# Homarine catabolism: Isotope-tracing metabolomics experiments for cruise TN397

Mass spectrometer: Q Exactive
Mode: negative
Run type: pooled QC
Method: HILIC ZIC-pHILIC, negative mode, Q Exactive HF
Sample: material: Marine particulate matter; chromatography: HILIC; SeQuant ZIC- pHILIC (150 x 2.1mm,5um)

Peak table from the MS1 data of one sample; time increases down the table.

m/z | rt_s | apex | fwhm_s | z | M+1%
90.0086 | 526 | 4.5e5 | 5 | - | -
159.0668 | 526 | 4.5e5 | 5 | - | -
175.0619 | 526 | 4.5e5 | 5 | - | -
124.0506 | 526 | 3.4e5 | 6 | - | -
135.0667 | 526 | 3.2e5 | 4 | - | -
108.0192 | 526 | 3.1e5 | 6 | - | -
162.0665 | 526 | 2.8e5 | 5 | - | -
150.0665 | 526 | 2.6e5 | 5 | - | -
186.0779 | 526 | 2.6e5 | 6 | - | -
173.0826 | 526 | 2.6e5 | 5 | - | -
189.0776 | 526 | 2.5e5 | 6 | - | -
146.0714 | 526 | 2.5e5 | 5 | - | -
108.0556 | 526 | 2.4e5 | 5 | - | -
119.0240 | 526 | 2.3e5 | 5 | - | -
179.0567 | 526 | 2.3e5 | 6 | - | -
172.0622 | 526 | 2.3e5 | 5 | - | -
177.0776 | 526 | 2.3e5 | 5 | - | -
200.0937 | 526 | 2.2e5 | 4 | - | -
160.0621 | 526 | 2.1e5 | 4 | - | -
84.0192 | 526 | 2.1e5 | 6 | - | -
144.0558 | 526 | 2.0e5 | 6 | - | -
161.0460 | 526 | 2.0e5 | 5 | - | -
202.0730 | 526 | 2.0e5 | 5 | - | -
149.0460 | 526 | 1.9e5 | 6 | - | -
172.0277 | 526 | 1.7e5 | 6 | - | -
225.0891 | 526 | 1.7e5 | 6 | - | -
198.0781 | 526 | 1.6e5 | 5 | - | -
173.0462 | 526 | 1.6e5 | 5 | - | -
133.0398 | 526 | 1.6e5 | 6 | - | -
125.0346 | 526 | 1.6e5 | 6 | - | -
216.0889 | 526 | 1.6e5 | 6 | - | -
187.0620 | 526 | 1.5e5 | 6 | - | -
138.0664 | 526 | 1.5e5 | 6 | - | -
160.0508 | 526 | 1.5e5 | 6 | - | -
184.0623 | 526 | 1.3e5 | 6 | - | -
158.0464 | 526 | 1.3e5 | 6 | - | -
151.0617 | 526 | 1.3e5 | 6 | - | -
162.0778 | 526 | 1.3e5 | 5 | - | -
116.0243 | 526 | 1.2e5 | 20 | - | -
166.0614 | 526 | 1.2e5 | 6 | - | -
134.0714 | 526 | 1.2e5 | 6 | - | -
140.0456 | 526 | 1.2e5 | 6 | - | -
137.0459 | 526 | 1.2e5 | 6 | - | -
174.0778 | 526 | 1.2e5 | 6 | - | -
94.0399 | 526 | 1.1e5 | 6 | - | -
135.0554 | 526 | 1.1e5 | 7 | - | -
104.0243 | 526 | 1.1e5 | 6 | - | -
183.0670 | 526 | 1.1e5 | 5 | - | -
204.0886 | 526 | 1.0e5 | 5 | - | -
123.0190 | 526 | 1.0e5 | 5 | - | -
213.0892 | 526 | 9.9e4 | 4 | - | -
164.0458 | 526 | 9.8e4 | 6 | - | -
151.0505 | 526 | 9.7e4 | 5 | - | -
117.0196 | 526 | 9.5e4 | 5 | - | -
178.0727 | 526 | 9.2e4 | 6 | - | -
161.0824 | 526 | 9.1e4 | 8 | - | -
142.0401 | 526 | 9.1e4 | 6 | - | -
61.0363 | 526 | 8.8e4 | 19 | - | -
152.0457 | 526 | 8.7e4 | 7 | - | -
110.0236 | 526 | 8.7e4 | 5 | - | -
154.0614 | 526 | 8.6e4 | 4 | - | -
185.0826 | 526 | 8.2e4 | 9 | - | -
205.0732 | 526 | 8.2e4 | 8 | - | -
80.0242 | 526 | 8.2e4 | 6 | - | -
210.0782 | 526 | 8.0e4 | 6 | - | -
193.0727 | 526 | 7.9e4 | 6 | - | -
188.0572 | 526 | 7.6e4 | 9 | - | -
143.0354 | 526 | 7.3e4 | 6 | - | -
94.0035 | 526 | 7.1e4 | 6 | - | -
135.0302 | 526 | 7.0e4 | 20 | - | -
228.0890 | 526 | 7.0e4 | 7 | - | -
93.0192 | 526 | 7.0e4 | 8 | - | -
119.0604 | 526 | 6.8e4 | 6 | - | -
127.0502 | 526 | 6.5e4 | 7 | - | -
68.0242 | 526 | 6.4e4 | 14 | - | -
156.0559 | 526 | 6.4e4 | 4 | - | -
248.7665 | 526 | 6.3e4 | 5 | - | -
199.0734 | 526 | 5.9e4 | 7 | - | -
164.0822 | 526 | 5.8e4 | 6 | - | -
139.0616 | 526 | 5.7e4 | 6 | - | -
176.0571 | 526 | 5.7e4 | 7 | - | -
174.0666 | 526 | 5.6e4 | 5 | - | -
123.0302 | 526 | 5.4e4 | 12 | - | -
115.0291 | 526 | 5.4e4 | 9 | - | -
278.0550 | 526 | 5.3e4 | 15 | - | -
213.0544 | 526 | 5.2e4 | 5 | - | -
230.1046 | 526 | 5.1e4 | 5 | - | -
242.1039 | 526 | 5.0e4 | 34 | - | -
164.0569 | 526 | 4.9e4 | 5 | - | -
119.0352 | 526 | 4.9e4 | 8 | - | -
123.0666 | 526 | 4.8e4 | 9 | - | -
61.0174 | 527 | 5.3e5 | 6 | - | -
93.0083 | 527 | 2.7e5 | 6 | - | -
89.0133 | 527 | 1.2e5 | 14 | - | -
146.0351 | 527 | 1.2e5 | 6 | - | -
190.0729 | 527 | 1.1e5 | 6 | - | -
139.0504 | 527 | 1.1e5 | 5 | - | -
191.0934 | 527 | 8.6e4 | 6 | - | -
165.0774 | 527 | 8.4e4 | 6 | - | -
242.0786 | 527 | 7.9e4 | 6 | - | -
178.0364 | 527 | 7.6e4 | 15 | - | -
138.0299 | 527 | 6.7e4 | 7 | - | -
191.0569 | 527 | 6.5e4 | 5 | - | -
201.0888 | 527 | 6.3e4 | 6 | - | -
92.0324 | 527 | 5.5e4 | 11 | - | -
101.0345 | 527 | 4.7e4 | 11 | - | -
87.0440 | 527 | 2.4e5 | 50 | - | -
188.0926 | 527 | 6.6e4 | 24 | - | -
183.9510 | 527 | 4.6e4 | 13 | - | -
247.0606 | 528 | 7.1e4 | 23 | - | -
332.9162 | 528 | 5.8e4 | 21 | - | -
134.8643 | 528 | 5.8e4 | 48 | - | -
258.9210 | 528 | 5.2e4 | 11 | - | -
92.9269 | 529 | 4.5e5 | 26 | - | -
154.0171 | 529 | 2.1e5 | 33 | - | -
312.9087 | 529 | 7.2e4 | 17 | - | -
96.9208 | 529 | 6.7e4 | 8 | - | -
185.9489 | 529 | 5.1e4 | 43 | - | -
155.0107 | 533 | 5.6e4 | 17 | - | -
196.0742 | 534 | 5.8e4 | 11 | - | -
194.8035 | 534 | 5.1e4 | 66 | - | -
92.9269 | 537 | 5.2e5 | 8 | - | -
76.9868 | 537 | 2.8e5 | 4 | - | -
107.0369 | 537 | 4.6e4 | 4 | - | -
72.9419 | 538 | 4.5e5 | 16 | - | -
186.0182 | 538 | 2.0e5 | 12 | - | -
286.9121 | 538 | 1.3e5 | 45 | - | -
232.9246 | 538 | 7.1e4 | 16 | - | -
185.0826 | 540 | 7.5e4 | 17 | - | -
188.0154 | 540 | 6.7e4 | 14 | - | -
156.0559 | 540 | 5.3e4 | 30 | - | -
152.0015 | 540 | 5.2e4 | 17 | - | -
228.0890 | 540 | 5.2e4 | 14 | - | -
270.1117 | 540 | 1.0e5 | 14 | - | -
133.0145 | 540 | 8.3e4 | 10 | - | -
204.0886 | 540 | 4.7e4 | 17 | - | -
61.0010 | 542 | 2.6e5 | 10 | - | -
179.0568 | 542 | 1.1e5 | 13 | - | -
151.0616 | 542 | 8.0e4 | 16 | - | -
201.0777 | 542 | 5.8e4 | 17 | - | -
192.0886 | 542 | 4.6e4 | 10 | - | -
148.0620 | 542 | 4.5e4 | 39 | - | -
94.9239 | 543 | 3.6e5 | 50 | - | -
248.0538 | 543 | 2.9e5 | 123 | 1 | 11
257.9392 | 543 | 1.3e5 | 13 | - | -
61.0167 | 544 | 4.9e5 | 7 | - | -
162.0955 | 544 | 1.0e5 | 24 | - | -
96.9209 | 544 | 8.1e4 | 15 | - | -
288.9092 | 544 | 5.9e4 | 41 | - | -
134.8937 | 544 | 3.2e5 | 53 | - | -
99.0188 | 544 | 1.3e5 | 5 | - | -
131.8889 | 544 | 4.6e4 | 16 | - | -
136.0507 | 545 | 3.4e5 | 29 | - | -
135.0666 | 545 | 1.5e5 | 15 | - | -
160.0620 | 545 | 1.0e5 | 13 | - | -
173.0825 | 546 | 1.3e5 | 16 | - | -
200.0937 | 546 | 8.2e4 | 12 | - | -
107.0369 | 546 | 6.7e4 | 33 | - | -
166.0615 | 546 | 5.7e4 | 17 | - | -
178.0616 | 546 | 5.3e4 | 17 | - | -
135.0554 | 546 | 5.2e4 | 26 | - | -
164.0570 | 546 | 4.7e4 | 16 | - | -
174.0247 | 546 | 4.6e4 | 36 | - | -
119.0604 | 546 | 4.5e4 | 41 | - | -
162.0665 | 547 | 1.5e5 | 19 | - | -
92.9269 | 548 | 5.1e5 | 10 | - | -
258.0987 | 548 | 4.8e4 | 15 | - | -
259.9360 | 548 | 4.4e4 | 5 | - | -
291.0668 | 549 | 5.9e4 | 11 | - | -
248.7668 | 549 | 4.7e4 | 5 | - | -
61.0173 | 550 | 3.9e5 | 8 | - | -
99.0188 | 550 | 1.2e5 | 14 | - | -
191.0932 | 550 | 4.7e4 | 12 | - | -
93.0276 | 550 | 4.4e4 | 14 | - | -
61.9981 | 552 | 7.1e4 | 10 | - | -
61.0165 | 553 | 3.2e5 | 5 | - | -
289.0698 | 553 | 1.5e5 | 10 | - | -
412.1476 | 553 | 6.0e4 | 16 | - | -
109.0396 | 559 | 4.9e5 | 18 | - | -
131.0008 | 559 | 4.6e4 | 72 | - | -
61.0272 | 560 | 5.3e4 | 25 | - | -
87.9714 | 561 | 2.4e5 | 21 | - | -
259.1302 | 561 | 4.5e4 | 25 | - | -
96.9208 | 562 | 7.2e4 | 21 | - | -
122.0349 | 563 | 2.0e5 | 39 | - | -
93.0083 | 563 | 1.9e5 | 32 | - | -
92.0243 | 564 | 4.7e5 | 39 | - | -
130.0401 | 564 | 2.8e5 | 16 | - | -
124.0506 | 564 | 1.8e5 | 37 | - | -
94.9239 | 566 | 3.5e5 | 13 | - | -
61.0010 | 566 | 1.8e5 | 6 | - | -
99.0187 | 566 | 1.1e5 | 5 | - | -
78.9177 | 567 | 3.9e5 | 9 | - | -
152.9950 | 572 | 2.1e5 | 12 | - | -
61.0175 | 575 | 2.3e5 | 9 | - | -
248.7661 | 575 | 4.6e4 | 11 | - | -
92.9269 | 577 | 5.2e5 | 41 | - | -
114.0550 | 577 | 1.1e5 | 12 | - | -
61.0166 | 580 | 3.6e5 | 15 | - | -
97.0184 | 580 | 4.4e4 | 20 | - | -
99.0187 | 581 | 9.4e4 | 19 | - | -
282.0845 | 581 | 5.9e4 | 14 | - | -
61.0006 | 582 | 1.7e5 | 24 | - | -
318.0612 | 582 | 7.4e4 | 12 | - | -
180.0660 | 582 | 4.5e4 | 28 | - | -
96.9209 | 583 | 6.7e4 | 18 | - | -
187.0971 | 585 | 5.4e4 | 14 | - | -
96.9209 | 586 | 6.6e4 | 9 | - | -
76.9868 | 587 | 9.0e4 | 10 | - | -
109.0396 | 588 | 3.6e5 | 17 | - | -
109.0396 | 593 | 3.8e5 | 38 | 1 | 7
136.0507 | 593 | 1.8e5 | 29 | - | -
96.9183 | 593 | 6.7e4 | 7 | - | -
61.0165 | 594 | 2.3e5 | 6 | - | -
61.0173 | 594 | 3.7e5 | 6 | - | -
97.0186 | 594 | 5.2e4 | 13 | - | -
89.9685 | 595 | 3.8e5 | 34 | - | -
450.1401 | 595 | 1.6e5 | 14 | 1 | 18
105.0182 | 595 | 7.9e4 | 13 | - | -
162.0956 | 598 | 3.0e5 | 12 | - | -
128.8911 | 598 | 2.9e5 | 80 | - | -
87.0076 | 598 | 1.2e5 | 140 | - | -
414.1634 | 598 | 7.4e4 | 15 | - | -
143.0453 | 598 | 4.7e4 | 12 | - | -
74.9390 | 600 | 5.0e5 | 35 | - | -
61.0011 | 600 | 1.1e5 | 10 | - | -
96.9762 | 604 | 1.1e5 | 10 | - | -
141.0660 | 604 | 1.0e5 | 10 | - | -
204.0374 | 604 | 5.7e4 | 12 | - | -
124.0063 | 604 | 4.8e4 | 15 | - | -
289.0698 | 605 | 3.1e5 | 12 | 1 | 13
166.0634 | 605 | 1.1e5 | 11 | - | -
155.0107 | 605 | 9.3e4 | 12 | - | -
202.0403 | 605 | 8.3e4 | 12 | - | -
489.4914 | 606 | 7.5e4 | 8 | - | -
167.0125 | 607 | 2.7e5 | 22 | - | -
99.0188 | 609 | 8.2e4 | 7 | - | -
94.0036 | 609 | 5.1e4 | 8 | - | -
187.0612 | 610 | 7.0e4 | 16 | - | -
94.9239 | 613 | 3.7e5 | 11 | - | -
498.3253 | 614 | 5.5e4 | 8 | - | -
112.0141 | 614 | 5.2e4 | 44 | - | -
61.0174 | 615 | 1.5e5 | 9 | - | -
129.8919 | 615 | 4.8e4 | 42 | - | -
99.0188 | 618 | 9.3e4 | 11 | - | -
124.0063 | 618 | 7.4e4 | 20 | - | -
327.1200 | 619 | 1.0e5 | 10 | - | -
96.9209 | 621 | 8.1e4 | 28 | - | -
498.9908 | 621 | 5.8e4 | 6 | - | -
245.1142 | 621 | 5.1e4 | 11 | - | -
94.9239 | 622 | 3.5e5 | 12 | - | -
695.3333 | 622 | 5.5e4 | 32 | - | -
624.9948 | 624 | 7.1e4 | 24 | - | -
128.8911 | 627 | 4.8e5 | 29 | - | -
167.0203 | 627 | 2.1e5 | 12 | - | -
358.9802 | 627 | 8.3e4 | 32 | - | -
694.0019 | 627 | 4.9e4 | 26 | - | -
461.9911 | 628 | 1.0e5 | 20 | - | -
489.4911 | 628 | 9.0e4 | 20 | - | -
411.9832 | 628 | 7.7e4 | 26 | - | -
146.9661 | 628 | 4.9e4 | 37 | - | -
108.9187 | 629 | 1.8e5 | 42 | - | -
250.0488 | 629 | 6.5e4 | 79 | - | -
465.9850 | 629 | 5.3e4 | 22 | - | -
127.0503 | 630 | 7.9e4 | 13 | - | -
545.4899 | 630 | 5.0e4 | 22 | - | -
434.4909 | 630 | 4.5e4 | 26 | - | -
623.9960 | 630 | 6.9e4 | 18 | - | -
598.4939 | 630 | 6.1e4 | 14 | - | -
438.4848 | 630 | 5.2e4 | 7 | - | -
542.4947 | 630 | 4.8e4 | 20 | - | -
696.6647 | 630 | 4.6e4 | 14 | - | -
458.9957 | 630 | 4.4e4 | 31 | - | -
145.0689 | 632 | 1.9e5 | 10 | - | -
91.9656 | 632 | 1.3e5 | 45 | - | -
61.0010 | 632 | 9.1e4 | 27 | - | -
838.0063 | 632 | 8.0e4 | 13 | - | -
164.0862 | 632 | 7.9e4 | 10 | - | -
384.4833 | 632 | 7.1e4 | 16 | - | -
695.9994 | 632 | 5.7e4 | 21 | - | -
330.4815 | 633 | 1.8e5 | 44 | - | -
277.0930 | 633 | 1.4e5 | 10 | - | -
119.0894 | 633 | 1.3e5 | 9 | - | -
127.9424 | 633 | 1.1e5 | 34 | - | -
382.4860 | 633 | 8.3e4 | 17 | - | -
490.4899 | 633 | 7.8e4 | 22 | - | -
625.9933 | 633 | 6.3e4 | 13 | - | -
410.9848 | 633 | 6.1e4 | 20 | - | -
840.0029 | 633 | 6.0e4 | 9 | - | -
513.9957 | 633 | 5.9e4 | 15 | - | -
332.4785 | 633 | 5.8e4 | 12 | - | -
497.6592 | 633 | 5.2e4 | 24 | - | -
570.9932 | 633 | 5.1e4 | 26 | - | -
123.9482 | 633 | 3.0e5 | 46 | - | -
91.0290 | 633 | 2.2e5 | 14 | - | -
160.0607 | 633 | 1.4e5 | 10 | - | -
327.4858 | 633 | 1.1e5 | 18 | - | -
357.9817 | 633 | 9.4e4 | 31 | - | -
345.1305 | 633 | 7.5e4 | 10 | - | -
466.9837 | 633 | 7.4e4 | 20 | - | -
693.3367 | 633 | 5.4e4 | 21 | - | -
836.6752 | 633 | 5.3e4 | 16 | 3 | 140
626.9921 | 633 | 4.6e4 | 11 | - | -
99.0187 | 634 | 6.4e4 | 10 | - | -
551.9941 | 634 | 4.5e4 | 7 | - | -
106.9216 | 635 | 2.1e5 | 46 | - | -
516.9912 | 635 | 6.6e4 | 20 | - | -
491.4884 | 635 | 6.4e4 | 24 | - | -
498.3251 | 635 | 5.1e4 | 22 | - | -
215.0095 | 635 | 4.8e4 | 47 | - | -
303.9798 | 636 | 2.6e5 | 32 | - | -
354.9861 | 636 | 1.9e5 | 28 | - | -
328.4844 | 636 | 1.7e5 | 34 | - | -
460.9927 | 636 | 1.6e5 | 41 | - | -
515.9926 | 636 | 1.1e5 | 22 | - | -
517.9901 | 636 | 9.0e4 | 23 | - | -
436.4879 | 636 | 8.8e4 | 13 | - | -
597.4950 | 636 | 8.4e4 | 20 | - | -
110.9157 | 636 | 8.0e4 | 29 | - | -
488.4927 | 636 | 8.0e4 | 26 | - | -
836.0088 | 636 | 7.9e4 | 18 | - | -
408.9878 | 636 | 7.8e4 | 21 | - | -
838.6726 | 636 | 7.3e4 | 7 | - | -
435.4892 | 636 | 7.3e4 | 22 | - | -
621.9990 | 636 | 7.2e4 | 22 | - | -
437.4866 | 636 | 6.7e4 | 21 | - | -
595.4977 | 636 | 6.6e4 | 20 | - | -
543.4930 | 636 | 6.2e4 | 21 | - | -
837.3408 | 636 | 6.1e4 | 16 | - | -
568.9955 | 636 | 5.1e4 | 28 | - | -
544.4919 | 636 | 5.1e4 | 21 | - | -
197.9727 | 637 | 4.9e5 | 51 | - | -
125.9453 | 637 | 2.9e5 | 43 | - | -
462.9897 | 637 | 2.5e5 | 31 | 1 | 44
329.4829 | 637 | 2.1e5 | 38 | - | -
250.9764 | 637 | 2.0e5 | 33 | - | -
356.9830 | 637 | 2.0e5 | 31 | - | -
409.9861 | 637 | 1.8e5 | 24 | - | -
61.0167 | 637 | 1.7e5 | 7 | - | -
299.9857 | 637 | 1.4e5 | 44 | - | -
199.9698 | 637 | 1.1e5 | 54 | - | -
622.9973 | 637 | 1.1e5 | 10 | - | -
596.4963 | 637 | 1.1e5 | 17 | - | -
305.9769 | 637 | 1.1e5 | 31 | - | -
407.9893 | 637 | 9.9e4 | 36 | - | -
694.6669 | 637 | 9.4e4 | 4 | - | -
383.4847 | 637 | 8.2e4 | 24 | - | -
203.0557 | 637 | 7.2e4 | 12 | - | -
381.4877 | 637 | 7.1e4 | 26 | - | -
499.6567 | 637 | 6.3e4 | 24 | - | -
569.9944 | 637 | 6.3e4 | 21 | - | -
487.4945 | 637 | 5.2e4 | 14 | - | -
785.0025 | 637 | 4.8e4 | 25 | - | -
839.0049 | 637 | 4.7e4 | 22 | 3 | 91
301.9828 | 638 | 3.0e5 | 43 | - | -
92.0242 | 638 | 2.8e5 | 5 | - | -
184.0068 | 638 | 2.2e5 | 326 | - | -
124.0061 | 638 | 1.2e5 | 4 | - | -
99.0187 | 638 | 6.7e4 | 4 | - | -
144.9690 | 639 | 4.0e5 | 42 | - | -
246.9823 | 639 | 1.8e5 | 33 | - | -
355.9845 | 639 | 1.7e5 | 18 | - | -
331.4800 | 639 | 1.0e5 | 31 | - | -
353.9874 | 639 | 6.7e4 | 18 | - | -
732.0009 | 639 | 5.1e4 | 20 | - | -
514.9944 | 639 | 4.5e4 | 17 | - | -
676.9994 | 639 | 4.5e4 | 19 | - | -
174.0765 | 640 | 2.9e5 | 10 | - | -
252.9734 | 640 | 6.7e4 | 41 | - | -
144.8688 | 641 | 9.8e4 | 50 | - | -
305.0880 | 642 | 6.7e4 | 17 | - | -
157.0099 | 643 | 6.9e4 | 8 | - | -
96.9183 | 644 | 7.8e4 | 6 | - | -
146.8659 | 646 | 9.7e4 | 47 | - | -
126.9025 | 646 | 9.0e4 | 9 | - | -
292.0705 | 646 | 4.6e4 | 14 | - | -
128.8996 | 646 | 6.5e4 | 10 | - | -
110.9249 | 647 | 3.2e5 | 27 | 1 | 15
114.9193 | 647 | 7.2e4 | 11 | - | -
92.9269 | 648 | 5.5e5 | 60 | - | -
94.9239 | 648 | 4.1e5 | 18 | - | -
118.0499 | 648 | 2.2e5 | 11 | - | -
134.8826 | 648 | 1.1e5 | 5 | - | -
189.0875 | 648 | 1.1e5 | 7 | - | -
128.0315 | 649 | 5.8e5 | 13 | - | -
155.9103 | 649 | 4.6e5 | 4 | 1 | 13
286.9121 | 649 | 1.7e5 | 22 | - | -
132.9534 | 649 | 1.6e5 | 6 | - | -
217.9299 | 649 | 1.3e5 | 5 | - | -
219.9270 | 649 | 1.3e5 | 4 | - | -
79.9562 | 649 | 1.2e5 | 12 | - | -
94.9559 | 649 | 9.6e4 | 7 | - | -
330.9195 | 649 | 8.0e4 | 5 | - | -
159.9047 | 649 | 7.9e4 | 4 | - | -
199.0044 | 649 | 7.1e4 | 9 | - | -
312.9089 | 649 | 6.3e4 | 4 | - | -
100.9699 | 649 | 6.2e4 | 39 | - | -
191.0192 | 649 | 4.6e4 | 8 | - | -
80.9640 | 650 | 4.8e5 | 6 | - | -
217.0481 | 650 | 4.5e5 | 8 | - | -
